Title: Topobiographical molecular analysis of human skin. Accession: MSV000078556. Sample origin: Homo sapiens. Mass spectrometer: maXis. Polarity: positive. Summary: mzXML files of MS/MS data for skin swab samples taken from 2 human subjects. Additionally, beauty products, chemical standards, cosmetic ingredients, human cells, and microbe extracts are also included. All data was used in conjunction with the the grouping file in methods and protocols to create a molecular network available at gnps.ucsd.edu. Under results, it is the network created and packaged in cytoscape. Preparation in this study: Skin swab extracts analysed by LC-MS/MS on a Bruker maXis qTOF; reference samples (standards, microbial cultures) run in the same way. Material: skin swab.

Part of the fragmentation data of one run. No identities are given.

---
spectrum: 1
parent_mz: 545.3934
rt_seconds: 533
masses: [159.034,185.116,265.078,275.152,337.148,405.238,477.309,478.317,543.393,545.393]
heights: [4,13,9,4,4,6,16,9,5,100]

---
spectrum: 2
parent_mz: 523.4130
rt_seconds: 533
masses: [145.121,187.036,243.098,244.101,383.253,384.257,479.316,480.313,521.210,523.411]
heights: [19,5,81,9,100,21,7,5,7,78]

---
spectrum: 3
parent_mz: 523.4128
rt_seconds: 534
masses: [98.984,145.121,146.123,243.098,244.100,383.255,384.258,479.313,521.213,523.411]
heights: [5,23,3,71,7,100,17,5,6,75]

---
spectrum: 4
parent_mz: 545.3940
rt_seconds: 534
masses: [120.967,175.014,185.116,186.117,265.079,266.083,405.237,477.311,478.320,545.393]
heights: [3,4,12,2,9,2,3,6,2,100]

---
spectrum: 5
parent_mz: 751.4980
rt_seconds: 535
masses: [273.168,311.293,312.294,313.297,337.103,338.110,404.231,441.212,512.404,751.494]
heights: [7,7,12,4,17,5,7,6,5,100]

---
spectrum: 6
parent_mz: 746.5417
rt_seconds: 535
masses: [111.043,273.169,311.293,312.295,401.214,473.269,511.397,711.495,729.511,746.541]
heights: [15,20,100,34,42,24,35,13,32,13]

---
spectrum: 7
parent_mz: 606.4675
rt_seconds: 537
masses: [117.090,173.153,207.064,225.076,433.255,493.273,545.382,546.381,598.450,606.466]
heights: [14,15,27,57,22,30,50,16,34,100]

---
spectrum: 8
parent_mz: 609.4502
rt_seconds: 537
masses: [173.153,225.074,546.383,598.454,606.401,606.463,606.969,607.414,607.467,609.445]
heights: [17,18,18,23,100,87,76,71,44,95]

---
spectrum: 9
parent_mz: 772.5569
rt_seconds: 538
masses: [129.053,201.109,273.169,337.308,338.310,401.213,537.413,755.525,756.521,772.551]
heights: [19,40,47,100,20,38,20,28,20,24]

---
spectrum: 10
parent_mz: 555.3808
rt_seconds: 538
masses: [105.034,106.036,123.045,141.114,177.090,178.094,191.001,311.139,385.120,433.337]
heights: [27,5,5,5,100,16,3,3,3,3]

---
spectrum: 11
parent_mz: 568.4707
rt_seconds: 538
masses: [98.984,118.087,145.121,271.059,295.183,383.254,384.260,523.407,524.416,525.416]
heights: [9,5,7,8,8,18,7,100,34,16]

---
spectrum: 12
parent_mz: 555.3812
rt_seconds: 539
masses: [100.084,105.033,106.038,123.043,141.112,177.090,178.092,236.949,415.223,523.395]
heights: [4,28,3,5,4,100,17,2,3,3]

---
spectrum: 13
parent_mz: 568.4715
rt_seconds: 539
masses: [113.105,116.079,243.094,293.211,381.337,383.256,523.411,524.414,525.419,548.511]
heights: [12,5,6,4,5,18,100,20,5,5]

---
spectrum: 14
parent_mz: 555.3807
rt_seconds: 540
masses: [100.084,105.032,106.036,123.043,177.090,178.093,179.099,415.210]
heights: [2,25,2,4,100,11,3,3]

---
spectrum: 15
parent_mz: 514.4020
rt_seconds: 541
masses: [105.033,175.014,177.092,178.096,255.123,315.169,316.169,377.195,469.342,477.308]
heights: [18,100,30,9,10,22,10,26,25,42]

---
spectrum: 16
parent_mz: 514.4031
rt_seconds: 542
masses: [175.013,176.017,177.089,181.050,199.059,255.121,256.125,315.170,329.187,469.340]
heights: [100,11,29,25,15,45,11,14,12,22]

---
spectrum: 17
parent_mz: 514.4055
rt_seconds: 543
masses: [109.065,175.015,177.090,181.048,199.059,255.121,256.124,315.168,469.342,477.315]
heights: [15,78,18,36,20,100,17,19,17,13]

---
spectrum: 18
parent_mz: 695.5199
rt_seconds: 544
masses: [191.066,228.134,246.148,274.143,320.148,321.153,377.219,394.221,506.347,695.526]
heights: [30,30,29,37,77,28,27,54,100,25]

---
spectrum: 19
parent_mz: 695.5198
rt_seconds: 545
masses: [228.136,246.147,256.134,274.143,320.148,376.210,394.222,395.231,506.342,507.351]
heights: [58,58,44,45,100,65,84,37,71,38]

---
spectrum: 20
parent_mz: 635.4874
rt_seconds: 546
masses: [111.082,115.110,117.089,141.110,173.153,626.972,627.476,627.981,628.472,633.438]
heights: [24,32,38,30,49,87,100,27,25,44]

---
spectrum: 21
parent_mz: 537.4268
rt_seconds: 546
masses: [141.161,145.121,146.126,243.098,244.094,383.256,384.254,397.270,398.274,537.426]
heights: [12,22,12,55,16,73,11,44,17,100]

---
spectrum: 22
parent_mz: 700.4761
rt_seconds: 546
masses: [105.031,173.058,228.139,246.148,256.135,257.135,321.155,416.202,507.360,700.473]
heights: [11,9,13,15,11,10,10,10,17,100]

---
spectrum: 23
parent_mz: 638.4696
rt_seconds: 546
masses: [115.112,173.152,626.975,627.478,627.979,635.449,635.483,635.987,636.457,638.467]
heights: [12,18,17,14,9,100,78,82,59,75]

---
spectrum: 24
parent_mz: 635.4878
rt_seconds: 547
masses: [115.111,117.091,173.153,175.130,231.193,626.973,627.473,627.967,633.426,635.478]
heights: [8,12,15,6,6,18,17,6,11,100]

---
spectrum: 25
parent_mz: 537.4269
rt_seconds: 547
masses: [98.983,145.122,243.098,284.292,383.254,384.256,397.265,398.277,493.332,537.427]
heights: [15,11,50,6,40,12,27,12,10,100]

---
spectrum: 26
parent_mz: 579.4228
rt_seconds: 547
masses: [105.032,108.080,177.086,207.082,322.277,537.426,541.434,559.442,577.364,579.422]
heights: [4,4,6,5,4,10,4,4,22,100]

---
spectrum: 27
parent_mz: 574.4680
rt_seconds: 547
masses: [101.059,111.042,177.088,201.111,273.168,274.168,339.324,340.326,539.425,557.441]
heights: [7,8,10,16,25,7,100,22,14,13]

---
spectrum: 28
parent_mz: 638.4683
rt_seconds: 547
masses: [173.153,626.974,627.477,627.981,629.450,635.451,635.482,635.990,636.452,638.466]
heights: [18,14,23,11,13,100,89,76,87,91]

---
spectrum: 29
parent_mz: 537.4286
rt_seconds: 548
masses: [145.120,239.164,243.098,244.101,383.253,384.259,397.270,398.272,493.335,537.427]
heights: [32,13,63,10,42,10,35,11,8,100]

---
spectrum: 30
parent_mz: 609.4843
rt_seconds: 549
masses: [141.114,175.110,202.122,204.138,276.121,294.133,341.268,350.195,351.195,406.256]
heights: [55,14,25,17,100,57,16,80,21,18]

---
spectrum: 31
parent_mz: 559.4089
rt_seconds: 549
masses: [129.052,141.111,185.113,233.916,265.077,341.283,393.211,521.425,557.400,559.408]
heights: [4,7,27,4,14,4,5,6,4,100]

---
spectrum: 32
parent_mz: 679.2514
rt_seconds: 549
masses: [279.133,283.263,337.104,338.108,339.108,365.136,366.138,367.141,465.332,677.420]
heights: [6,11,56,7,7,100,29,8,11,8]

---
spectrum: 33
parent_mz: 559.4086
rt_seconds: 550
masses: [185.115,186.118,194.122,209.115,265.080,313.296,405.234,491.344,557.318,559.409]
heights: [8,4,4,4,8,4,5,5,6,100]

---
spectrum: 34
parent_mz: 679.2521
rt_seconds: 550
masses: [279.139,283.260,337.103,338.109,365.134,366.138,391.255,439.204,465.333,677.398]
heights: [9,10,44,17,100,21,6,6,13,8]

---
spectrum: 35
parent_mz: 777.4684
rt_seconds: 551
masses: [105.031,175.012,177.089,327.123,377.192,399.177,417.191,418.198,449.357,777.467]
heights: [9,15,12,7,10,9,22,7,6,100]

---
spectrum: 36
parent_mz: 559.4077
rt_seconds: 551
masses: [120.966,185.114,191.145,265.079,337.102,365.137,405.239,521.417,522.413,559.410]
heights: [8,12,6,13,6,7,9,10,8,100]

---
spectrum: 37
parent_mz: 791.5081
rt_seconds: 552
masses: [337.099,365.135,366.136,367.140,449.359,450.363,451.370,775.378,788.551,789.551]
heights: [4,100,20,4,85,47,5,3,5,5]

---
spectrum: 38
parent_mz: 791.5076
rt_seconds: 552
masses: [243.098,365.135,366.137,367.146,449.359,450.363,451.362,459.189,788.554,791.518]
heights: [4,94,18,5,100,25,6,4,4,3]

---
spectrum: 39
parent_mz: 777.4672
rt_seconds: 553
masses: [105.032,177.090,377.198,378.198,399.177,400.178,417.187,418.192,497.148,777.467]
heights: [7,9,11,15,18,9,22,8,16,100]

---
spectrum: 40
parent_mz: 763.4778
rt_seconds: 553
masses: [125.097,184.889,215.149,283.263,337.104,338.111,427.316,449.358,450.368,760.590]
heights: [8,9,8,10,37,8,7,100,34,9]

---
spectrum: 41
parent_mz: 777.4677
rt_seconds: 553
masses: [105.032,177.090,327.118,377.195,378.198,399.177,400.184,417.188,497.154,777.466]
heights: [8,5,5,7,9,10,5,22,4,100]

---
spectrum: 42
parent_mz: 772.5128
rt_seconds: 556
masses: [105.032,111.041,177.090,337.102,377.195,378.200,497.151,755.485,756.488,757.491]
heights: [18,9,30,9,100,24,7,62,24,11]

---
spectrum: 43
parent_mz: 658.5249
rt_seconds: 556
masses: [111.995,141.109,212.179,214.152,284.266,359.280,411.361,521.211,656.487,658.522]
heights: [7,10,7,12,8,9,12,7,10,100]

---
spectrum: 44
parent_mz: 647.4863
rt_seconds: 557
masses: [233.179,277.227,314.275,337.102,338.112,590.485,608.479,644.521,645.461,647.485]
heights: [7,5,5,22,5,5,5,11,7,100]

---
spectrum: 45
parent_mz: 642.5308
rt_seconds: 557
masses: [233.166,295.226,313.273,351.251,352.252,369.263,497.377,589.478,607.489,642.523]
heights: [30,34,100,38,20,21,25,27,43,39]

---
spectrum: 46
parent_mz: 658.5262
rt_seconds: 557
masses: [141.112,173.152,289.233,341.266,365.139,401.227,411.363,412.362,656.493,658.523]
heights: [12,10,9,18,9,13,13,12,14,100]

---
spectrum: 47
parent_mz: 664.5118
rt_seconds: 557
masses: [115.110,117.089,173.151,174.154,175.130,365.131,655.995,656.498,661.463,664.510]
heights: [5,7,6,5,5,10,17,6,7,100]

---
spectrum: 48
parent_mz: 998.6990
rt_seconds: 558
masses: [95.084,335.217,375.250,376.258,685.463,686.466,687.472,835.536,994.746,998.701]
heights: [9,36,9,15,95,43,20,11,26,100]

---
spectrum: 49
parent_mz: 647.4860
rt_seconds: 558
masses: [111.042,117.088,158.100,167.109,337.102,341.261,353.264,365.128,627.484,647.482]
heights: [12,8,7,8,26,9,10,11,12,100]

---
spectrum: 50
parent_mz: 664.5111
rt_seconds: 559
masses: [115.110,117.091,173.152,175.130,365.137,655.995,656.495,658.475,662.506,664.510]
heights: [5,6,9,3,3,10,6,5,3,100]

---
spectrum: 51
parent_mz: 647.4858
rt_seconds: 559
masses: [185.131,245.144,262.705,313.277,315.287,337.104,341.271,355.279,644.518,647.482]
heights: [5,6,6,7,8,41,9,8,6,100]

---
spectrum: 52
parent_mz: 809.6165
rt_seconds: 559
masses: [115.111,117.091,173.151,231.196,283.264,284.260,341.271,365.137,807.514,809.614]
heights: [9,9,15,10,14,7,16,9,12,100]

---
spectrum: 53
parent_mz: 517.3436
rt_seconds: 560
masses: [95.051,105.032,177.090,178.088,251.047,252.051,377.186,377.252,378.189,515.364]
heights: [7,8,70,9,47,11,100,8,27,13]

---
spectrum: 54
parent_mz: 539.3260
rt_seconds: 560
masses: [194.125,209.118,221.141,227.196,337.105,378.197,383.253,400.181,537.427,539.325]
heights: [8,8,8,7,11,9,8,8,11,100]

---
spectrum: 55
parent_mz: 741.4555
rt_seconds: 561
masses: [95.083,105.032,177.089,215.046,233.171,319.744,322.909,378.199,737.532,741.455]
heights: [7,9,8,10,7,7,8,10,7,100]

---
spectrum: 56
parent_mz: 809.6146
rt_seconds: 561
masses: [115.112,117.089,173.152,175.132,231.197,283.263,284.265,327.250,341.266,809.614]
heights: [11,19,25,8,10,20,8,11,18,100]

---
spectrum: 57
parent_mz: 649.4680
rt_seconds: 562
masses: [313.270,337.101,338.108,355.280,357.293,593.512,611.522,612.525,646.548,649.466]
heights: [15,66,23,14,10,12,12,16,10,100]

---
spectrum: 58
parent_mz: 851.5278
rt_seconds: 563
masses: [149.097,153.125,337.103,365.131,366.136,614.098,696.002,848.557,849.574,851.528]
heights: [5,5,10,8,7,5,5,5,11,100]

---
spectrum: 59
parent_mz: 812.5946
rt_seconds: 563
masses: [115.113,173.153,323.113,341.265,365.135,380.170,809.610,810.116,810.617,812.592]
heights: [14,47,21,15,20,18,70,100,49,96]

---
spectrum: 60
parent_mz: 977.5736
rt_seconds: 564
masses: [183.100,261.120,527.226,579.298,599.283,600.286,617.290,618.294,837.406,977.568]
heights: [15,10,19,10,38,19,42,10,21,100]
